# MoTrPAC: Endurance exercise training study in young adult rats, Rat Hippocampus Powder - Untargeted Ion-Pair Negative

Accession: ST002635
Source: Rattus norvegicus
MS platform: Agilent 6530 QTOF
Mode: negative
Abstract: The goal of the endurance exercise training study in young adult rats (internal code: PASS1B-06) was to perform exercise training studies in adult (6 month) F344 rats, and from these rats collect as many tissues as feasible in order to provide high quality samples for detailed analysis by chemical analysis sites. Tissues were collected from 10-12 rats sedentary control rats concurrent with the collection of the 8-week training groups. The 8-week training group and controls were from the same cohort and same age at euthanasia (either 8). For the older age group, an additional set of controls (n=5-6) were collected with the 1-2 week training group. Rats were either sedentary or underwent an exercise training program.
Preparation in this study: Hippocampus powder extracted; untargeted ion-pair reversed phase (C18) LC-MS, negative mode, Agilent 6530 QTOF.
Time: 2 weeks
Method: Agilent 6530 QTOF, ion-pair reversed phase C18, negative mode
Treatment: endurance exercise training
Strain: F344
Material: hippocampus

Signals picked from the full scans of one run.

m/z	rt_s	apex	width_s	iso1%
878.561	1002	1.4e3	24	-
937.480	1002	9.1e2	9	-
899.532	1002	8.6e2	17	-
907.539	1003	2.1e3	27	-
835.519	1003	1.2e3	6	-
774.495	1003	8.8e2	13	-
1017.478	1003	8.7e2	21	-
417.322	1004	2.4e3	7	-
847.520	1004	1.6e3	22	-
904.554	1004	1.2e3	12	-
766.558	1004	1.1e3	22	-
1076.498	1004	1.1e3	22	71
963.488	1004	1.0e3	13	85
901.589	1004	9.1e2	17	-
880.521	1005	1.7e3	23	45
852.503	1005	1.5e3	18	47
892.540	1005	9.3e2	31	-
873.563	1005	8.7e2	11	-
908.538	1006	1.2e3	41	65
820.604	1007	1.5e3	7	-
1040.033	1007	1.1e3	30	-
830.518	1007	1.1e3	42	-
864.596	1007	1.1e3	10	-
992.520	1007	8.7e2	30	-
929.538	1007	8.6e2	16	-
706.549	1008	1.0e3	16	-
931.756	1008	9.9e2	17	-
458.332	1009	1.6e3	5	-
879.519	1009	1.3e3	38	-
885.602	1009	8.9e2	11	-
891.536	1010	1.8e3	22	-
850.532	1010	1.1e3	24	72
888.565	1011	1.3e3	42	-
1133.453	1011	8.6e2	9	-
1083.528	1012	1.8e3	8	-
900.591	1012	1.4e3	29	-
928.541	1012	1.4e3	11	-
915.530	1012	1.3e3	36	-
933.535	1012	1.2e3	15	-
415.328	1012	8.8e2	10	-
743.645	1013	1.2e3	22	-
484.276	1013	1.1e3	16	-
820.550	1014	1.4e3	16	-
917.548	1014	1.2e3	21	-
494.329	1014	1.1e3	9	-
613.383	1014	1.0e3	11	-
713.623	1014	9.1e2	26	-
923.864	1014	9.1e2	13	86
585.350	1015	1.0e3	8	-
794.542	1016	3.9e3	40	-
819.587	1016	2.9e3	26	-
1018.012	1016	2.5e3	10	136
667.431	1016	1.2e3	11	-
850.539	1016	1.1e3	19	-
474.980	1016	1.0e3	13	-
856.547	1016	9.6e2	12	-
930.570	1016	8.6e2	11	-
729.595	1017	2.3e3	26	-
903.468	1017	1.5e3	7	100
734.614	1017	1.0e3	13	-
903.571	1017	9.6e2	21	-
1077.143	1017	9.5e2	68	-
812.509	1017	9.0e2	57	-
847.521	1018	1.9e3	5	65
774.585	1018	1.5e3	27	-
704.574	1018	1.4e3	12	-
766.549	1018	1.2e3	13	-
846.547	1019	1.4e3	34	-
1060.497	1019	1.3e3	10	94
639.400	1019	1.2e3	8	-
1050.479	1019	1.0e3	13	-
1131.484	1019	1.0e3	33	-
904.557	1019	8.6e2	9	-
803.606	1020	9.8e2	8	-
1049.477	1020	9.4e2	12	-
756.500	1021	2.2e3	8	57
871.579	1021	1.7e3	19	-
617.226	1021	1.7e3	9	-
359.296	1021	1.7e3	6	-
530.279	1021	1.6e3	6	-
1014.855	1021	1.2e3	11	-
931.526	1021	1.2e3	15	-
1043.859	1021	1.1e3	7	-
732.541	1021	1.0e3	6	-
1042.843	1021	9.7e2	9	-
847.573	1021	9.2e2	7	-
737.476	1021	9.1e2	6	-
1011.857	1022	3.9e3	12	75
649.526	1022	3.5e3	7	48
1029.874	1022	3.4e3	14	87
425.277	1022	2.9e3	11	-
613.560	1022	2.5e3	13	64
614.253	1022	2.1e3	8	32
652.504	1022	1.9e3	8	62
429.255	1022	1.3e3	9	-
696.255	1022	1.3e3	5	-
611.277	1022	1.2e3	7	-
620.200	1022	1.0e3	12	-
873.774	1022	1.0e3	6	-
937.476	1022	9.7e2	8	-
